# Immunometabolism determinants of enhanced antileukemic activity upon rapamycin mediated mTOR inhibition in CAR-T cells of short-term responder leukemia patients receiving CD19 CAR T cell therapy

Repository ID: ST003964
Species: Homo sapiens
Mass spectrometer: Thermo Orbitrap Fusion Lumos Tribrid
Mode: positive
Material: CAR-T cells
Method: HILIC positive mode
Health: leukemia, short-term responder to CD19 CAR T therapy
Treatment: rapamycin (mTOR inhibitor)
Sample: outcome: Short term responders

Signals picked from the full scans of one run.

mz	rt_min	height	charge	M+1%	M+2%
147.055	0.77	1.7e5	-	-	-
137.065	0.77	1.5e5	-	-	-
142.123	0.77	1.3e5	-	-	-
335.011	0.77	1.1e5	-	-	-
213.113	0.79	1.8e5	-	-	-
438.990	0.79	1.1e5	-	-	-
224.176	0.79	1.1e5	-	-	-
253.021	0.80	1.1e6	-	-	-
352.321	0.80	2.4e5	-	-	-
272.186	0.80	1.3e5	-	-	-
195.138	0.80	1.3e5	-	-	-
166.097	0.81	8.0e5	-	-	-
290.269	0.81	2.1e5	-	-	-
310.919	0.82	2.6e5	-	-	-
211.993	0.83	4.0e5	-	-	-
169.966	0.83	1.8e5	-	-	-
99.044	0.84	1.7e5	-	-	-
266.925	0.85	3.7e5	-	-	-
233.915	0.85	2.6e5	-	-	-
179.118	0.86	2.0e5	-	-	-
147.977	0.86	1.9e5	-	-	-
211.997	0.86	1.4e5	-	-	-
148.097	0.87	6.1e5	-	-	-
454.425	0.87	2.0e5	-	-	-
227.009	0.87	1.3e5	-	-	-
392.228	0.87	1.2e5	-	-	-
267.159	0.87	1.2e5	-	-	-
416.215	0.87	1.1e5	-	-	-
170.118	0.88	2.8e5	-	-	-
153.091	0.88	1.7e5	-	-	-
105.954	0.89	7.0e5	-	-	-
268.923	0.89	3.7e5	-	-	-
144.991	0.89	2.0e5	-	-	-
146.987	0.89	1.7e5	-	-	-
130.159	0.90	1.4e6	-	-	-
230.248	0.90	1.1e5	-	-	-
548.327	0.91	1.9e5	-	-	-
197.128	0.91	1.1e5	-	-	-
144.975	0.92	3.0e5	-	-	-
235.913	0.92	2.9e5	-	-	-
146.987	0.92	2.3e5	-	-	-
109.076	0.92	1.5e5	-	-	-
146.973	0.92	1.3e5	-	-	-
144.994	0.92	1.1e5	-	-	-
130.159	0.93	1.3e6	-	-	-
432.238	0.93	1.2e5	-	-	-
380.228	0.93	1.1e5	-	-	-
492.324	0.94	1.0e6	1	37	-
419.235	0.94	3.5e5	-	-	-
363.172	0.94	2.4e5	-	-	-
191.154	0.94	1.7e5	-	-	-
898.783	0.96	6.0e5	1	67	-
105.953	0.96	6.0e5	-	-	-
872.767	0.96	4.7e5	1	48	-
896.768	0.96	4.6e5	1	64	-
870.753	0.96	3.4e5	1	56	-
894.754	0.96	2.8e5	-	-	-
846.753	0.96	2.6e5	-	-	-
575.503	0.96	1.5e5	-	-	-
758.221	0.97	8.3e5	1	77	64
721.506	0.97	5.7e5	-	-	-
876.799	0.97	3.8e5	-	-	-
874.783	0.97	3.5e5	1	67	-
144.989	0.97	3.4e5	-	-	-
848.768	0.97	3.3e5	-	-	-
850.250	0.97	2.6e5	1	81	-
607.391	0.97	2.4e5	-	-	-
603.535	0.97	2.2e5	-	-	-
429.089	0.98	7.6e5	1	35	-
698.498	0.98	7.6e5	1	45	-
656.582	0.98	5.5e5	1	54	-
415.037	0.98	5.2e5	-	-	-
776.231	0.98	4.1e5	-	-	-
639.339	0.98	3.9e5	-	-	-
626.215	0.98	3.7e5	-	-	-
308.026	0.98	3.6e5	-	-	-
777.232	0.98	3.5e5	-	-	-
355.284	0.98	3.2e5	-	-	-
577.519	0.98	3.1e5	-	-	-
621.545	0.98	3.0e5	-	-	-
549.488	0.98	2.4e5	-	-	-
359.029	0.98	2.2e5	-	-	-
820.738	0.98	1.8e5	-	-	-
256.176	0.98	1.3e5	-	-	-
503.107	0.99	1.3e6	1	53	32
299.062	0.99	1.2e6	1	22	-
612.163	0.99	1.1e6	1	55	39
519.139	0.99	9.7e5	1	46	30
281.051	0.99	7.7e5	-	-	-
659.287	0.99	5.4e5	-	-	-
702.213	0.99	5.3e5	-	-	-
703.213	0.99	4.7e5	-	-	-
682.363	0.99	4.6e5	-	-	-
704.212	0.99	3.7e5	-	-	-
552.196	0.99	3.2e5	-	-	-
605.550	0.99	2.7e5	-	-	-
627.216	0.99	2.5e5	-	-	-
196.144	0.99	1.5e5	-	-	-
607.565	0.99	1.3e5	-	-	-
70.923	1.00	1.3e6	-	-	-
